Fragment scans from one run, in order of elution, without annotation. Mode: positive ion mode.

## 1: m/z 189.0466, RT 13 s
101.0194 (I=4), 118.0460 (I=7), 119.0300 (I=34), 120.0309 (I=2), 129.0142 (I=7), 136.0566 (I=3),
137.0406 (I=20), 147.0249 (I=100), 148.0258 (I=8), 161.0518 (I=19), 165.0355 (I=26), 179.0623 (I=11)

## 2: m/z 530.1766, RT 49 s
144.0807 (I=3), 146.0599 (I=20), 159.0916 (I=3), 188.0705 (I=100), 189.0738 (I=6), 205.0971 (I=27)

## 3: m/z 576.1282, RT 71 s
56.9651 (I=3), 174.0206 (I=2), 192.0328 (I=32), 210.0435 (I=96), 211.0469 (I=4), 218.0114 (I=4),
228.0540 (I=19), 236.0226 (I=64), 237.0264 (I=3), 254.0331 (I=100), 255.0364 (I=4), 272.0437 (I=6),
327.1009 (I=32), 328.1043 (I=3), 345.1117 (I=6), 353.0805 (I=8), 358.0594 (I=3), 371.0912 (I=3),
397.0703 (I=77), 398.0735 (I=8), 415.0807 (I=28), 416.0836 (I=3)

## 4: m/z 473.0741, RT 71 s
105.0334 (I=14), 118.0650 (I=54), 130.0650 (I=3), 150.9838 (I=5), 182.9736 (I=3), 200.9834 (I=2),
208.0054 (I=48), 209.0084 (I=2), 209.9836 (I=3), 221.9849 (I=2), 225.0320 (I=19), 226.0158 (I=12),
233.0007 (I=3), 250.0271 (I=14), 251.0104 (I=4), 268.0411 (I=8), 294.0162 (I=2), 297.1365 (I=3),
310.0389 (I=3), 325.0628 (I=100), 326.0659 (I=8), 327.0421 (I=3), 328.0495 (I=8), 340.0501 (I=2),
341.0585 (I=4), 343.0739 (I=19), 369.0522 (I=2), 413.0426 (I=7)

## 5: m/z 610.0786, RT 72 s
70.0651 (I=2), 86.0599 (I=3), 105.0334 (I=4), 120.0807 (I=9), 157.0965 (I=2), 166.0861 (I=7),
192.0331 (I=23), 210.0436 (I=76), 211.0464 (I=2), 218.0134 (I=3), 228.0548 (I=15), 235.1073 (I=7),
236.0229 (I=60), 237.0260 (I=4), 254.0333 (I=98), 255.0363 (I=3), 272.0434 (I=6), 281.1123 (I=18),
327.1006 (I=29), 345.1130 (I=2), 346.1679 (I=2), 351.0651 (I=12), 353.0815 (I=7), 369.0760 (I=3),
371.0906 (I=2), 397.0705 (I=100), 398.0723 (I=9), 415.0810 (I=41), 416.0836 (I=2)

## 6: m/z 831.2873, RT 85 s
97.9910 (I=2), 116.0018 (I=4), 134.0124 (I=4), 142.0173 (I=6), 160.0279 (I=9), 178.0387 (I=2),
188.0380 (I=2), 192.0329 (I=8), 206.0484 (I=9), 210.0436 (I=4), 218.0484 (I=2), 224.0591 (I=3),
227.0703 (I=4), 259.0749 (I=100), 260.0583 (I=5), 260.0788 (I=5), 277.0853 (I=75), 278.0883 (I=3),
344.1279 (I=17), 345.1073 (I=2), 395.1275 (I=4), 479.1956 (I=6), 523.1852 (I=4), 567.1757 (I=22),
568.1781 (I=3)

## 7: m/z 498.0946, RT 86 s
77.0056 (I=4), 94.0320 (I=9), 112.0505 (I=6), 118.0651 (I=3), 130.0500 (I=4), 157.9896 (I=18),
164.9995 (I=6), 175.0164 (I=24), 176.0000 (I=5), 189.9946 (I=4), 200.9957 (I=10), 208.0052 (I=18),
213.1233 (I=5), 219.0061 (I=2), 230.0263 (I=6), 232.0414 (I=18), 234.0209 (I=100), 234.1161 (I=4),
235.0228 (I=7), 261.0311 (I=3), 273.0310 (I=16), 274.0391 (I=20), 275.0468 (I=60), 276.0277 (I=11),
291.0409 (I=7), 293.0575 (I=85), 294.0620 (I=6), 307.0366 (I=48), 308.0394 (I=4), 319.0368 (I=32),
343.0739 (I=5), 393.0896 (I=4), 411.1015 (I=5)

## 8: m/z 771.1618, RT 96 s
130.0496 (I=5), 157.9893 (I=10), 164.9989 (I=3), 175.0164 (I=9), 208.0055 (I=8), 230.0255 (I=3),
232.0419 (I=21), 234.0210 (I=100), 235.0241 (I=6), 243.0428 (I=6), 261.0305 (I=2), 273.0308 (I=13),
274.0131 (I=2), 274.0393 (I=36), 275.0465 (I=69), 276.0522 (I=2), 291.0420 (I=3), 293.0576 (I=84),
294.0612 (I=6), 307.0366 (I=64), 308.0389 (I=2), 319.0370 (I=30), 360.1002 (I=7), 361.0840 (I=9),
393.0886 (I=2), 411.1016 (I=5), 478.1425 (I=7), 495.1700 (I=3), 539.1553 (I=3), 583.1490 (I=5)

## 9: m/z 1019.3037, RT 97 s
142.0173 (I=3), 160.0276 (I=4), 192.0331 (I=4), 206.0492 (I=9), 259.0748 (I=100), 260.0587 (I=5),
260.0780 (I=5), 277.0852 (I=68), 278.0888 (I=5), 287.0997 (I=5), 321.0761 (I=10), 339.0858 (I=3),
344.1276 (I=13), 479.1962 (I=4), 491.0777 (I=7), 567.1755 (I=27)

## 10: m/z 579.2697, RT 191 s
70.0656 (I=4), 76.0206 (I=4), 97.9914 (I=5), 110.0713 (I=4), 114.0661 (I=26), 116.0018 (I=8),
119.0166 (I=4), 122.0270 (I=4), 130.0500 (I=5), 134.0119 (I=5), 142.0175 (I=8), 160.0280 (I=9),
180.1023 (I=5), 216.0916 (I=9), 227.0725 (I=7), 242.1073 (I=5), 265.1208 (I=29), 283.1319 (I=100),
293.1469 (I=21), 301.1429 (I=24), 309.1268 (I=26), 309.1689 (I=5), 350.1744 (I=25), 351.1612 (I=9),
385.2481 (I=17), 403.2551 (I=5), 579.2725 (I=16)

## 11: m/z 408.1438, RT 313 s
85.0285 (I=8), 114.0655 (I=3), 255.1254 (I=6), 256.3115 (I=4), 263.0958 (I=7), 281.1053 (I=100),
282.1096 (I=4), 299.1156 (I=52), 323.1286 (I=21), 335.7015 (I=4), 341.1383 (I=5), 343.1061 (I=5),
356.9761 (I=4)

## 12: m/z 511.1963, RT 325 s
56.9652 (I=6), 116.9975 (I=5), 126.9706 (I=6), 144.9810 (I=25), 144.9918 (I=4), 159.0079 (I=5),
162.9916 (I=27), 177.0186 (I=7), 187.0030 (I=73), 205.0135 (I=98), 214.9993 (I=6), 219.0309 (I=5),
233.0080 (I=100), 247.0239 (I=7), 251.0194 (I=9), 275.0189 (I=21), 275.1328 (I=6), 293.0292 (I=9),
293.1414 (I=52), 311.1515 (I=35), 335.1613 (I=26), 353.1733 (I=16), 363.1504 (I=5), 391.1426 (I=9),
399.3416 (I=5), 417.0124 (I=5), 457.4059 (I=4)

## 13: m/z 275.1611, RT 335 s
57.0704 (I=2), 61.0402 (I=5), 63.0946 (I=2), 70.0655 (I=5), 73.0646 (I=2), 81.9722 (I=2),
82.0091 (I=2), 88.0756 (I=6), 102.0912 (I=3), 106.0860 (I=4), 158.8618 (I=3), 192.9223 (I=3),
210.0469 (I=3), 210.9493 (I=3), 230.9479 (I=2), 256.2622 (I=3), 275.1612 (I=100)

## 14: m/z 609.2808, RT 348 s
55.9235 (I=6), 92.0572 (I=7), 98.9755 (I=29), 98.9867 (I=25), 116.9970 (I=39), 135.0077 (I=27),
144.9810 (I=26), 146.9966 (I=10), 158.9959 (I=10), 159.0074 (I=10), 162.9910 (I=8), 177.0195 (I=9),
187.0045 (I=21), 190.9981 (I=98), 205.0134 (I=44), 209.0081 (I=37), 233.0086 (I=100), 275.0172 (I=14),
302.9042 (I=8), 421.2259 (I=7), 437.7090 (I=7), 461.2222 (I=12), 489.2273 (I=8), 507.2266 (I=15),
549.2461 (I=81), 580.5173 (I=7), 586.0057 (I=7)

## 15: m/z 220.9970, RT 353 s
72.9374 (I=2), 84.0809 (I=6), 88.0393 (I=5), 89.9637 (I=13), 90.0551 (I=4), 98.9866 (I=2),
105.0335 (I=100), 116.9746 (I=5), 116.9969 (I=4), 130.0498 (I=2), 131.9854 (I=11), 132.9694 (I=23),
135.0075 (I=4), 138.9591 (I=2), 149.9958 (I=19), 150.9803 (I=8), 156.9692 (I=15), 160.9648 (I=8),
174.9909 (I=5), 175.9756 (I=4), 178.9752 (I=10), 180.0654 (I=7), 181.0721 (I=12), 193.0016 (I=9),
194.0924 (I=7)

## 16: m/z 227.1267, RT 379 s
84.9597 (I=40), 86.0601 (I=2), 86.0963 (I=4), 98.9865 (I=10), 100.1120 (I=4), 101.9862 (I=6),
102.9702 (I=10), 114.0663 (I=14), 116.9719 (I=2), 116.9971 (I=14), 117.9802 (I=4), 119.9753 (I=4),
119.9969 (I=4), 120.9806 (I=4), 135.0076 (I=14), 144.9920 (I=25), 161.9698 (I=6), 162.0075 (I=2),
163.0026 (I=100), 163.9650 (I=5), 167.0702 (I=3), 181.0131 (I=13), 186.0188 (I=4), 191.1065 (I=2)

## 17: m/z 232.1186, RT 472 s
50.0068 (I=2), 59.9800 (I=3), 123.9723 (I=6), 139.9675 (I=3), 149.9388 (I=11), 150.9361 (I=36),
158.0815 (I=4), 167.9498 (I=43), 167.9623 (I=8), 168.9462 (I=100), 185.9601 (I=6), 186.0907 (I=5),
186.9561 (I=4), 190.9660 (I=4), 191.9622 (I=13), 209.0346 (I=3), 214.1441 (I=6)

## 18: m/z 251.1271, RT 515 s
51.8991 (I=5), 80.9480 (I=35), 97.9365 (I=8), 202.9810 (I=7), 209.1176 (I=29), 211.1076 (I=100)

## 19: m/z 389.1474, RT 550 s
56.0129 (I=5), 80.9479 (I=28), 225.2078 (I=6), 271.0586 (I=7), 389.1472 (I=100)

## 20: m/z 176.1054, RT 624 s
82.0528 (I=5), 95.0602 (I=5), 119.0489 (I=4), 134.0714 (I=5), 135.0789 (I=14), 136.0482 (I=100),
176.1049 (I=11)

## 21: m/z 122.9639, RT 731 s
56.9652 (I=34), 61.0400 (I=6), 62.0433 (I=2), 70.0128 (I=12), 79.0180 (I=100), 88.0231 (I=61),
97.0283 (I=3), 105.0334 (I=2)

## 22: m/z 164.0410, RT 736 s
56.9653 (I=3), 61.0400 (I=10), 69.0338 (I=3), 72.9373 (I=6), 84.9598 (I=43), 90.9478 (I=4),
91.9640 (I=3), 93.9596 (I=3), 98.9864 (I=5), 100.0757 (I=4), 102.9702 (I=11), 105.0333 (I=4),
113.9637 (I=21), 116.9524 (I=4), 116.9663 (I=6), 116.9970 (I=10), 118.9673 (I=13), 119.9751 (I=13),
120.9810 (I=5), 122.0602 (I=3), 123.0147 (I=3), 126.9721 (I=3), 131.9742 (I=11), 132.9694 (I=10),
135.0076 (I=16), 136.9856 (I=3), 138.9809 (I=4), 139.0293 (I=8), 139.9820 (I=10), 140.0298 (I=6),
140.9722 (I=7), 141.0250 (I=100), 141.9587 (I=7), 150.9795 (I=5), 159.9694 (I=6), 164.0413 (I=36)

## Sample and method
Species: Homo sapiens
Mass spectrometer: Q Exactive
This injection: clinical group: no diabetes, overweight; material: urine; method: C18 RP-UHPLC, positive mode, Q Exactive
Data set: IIN - Seed Urine Data
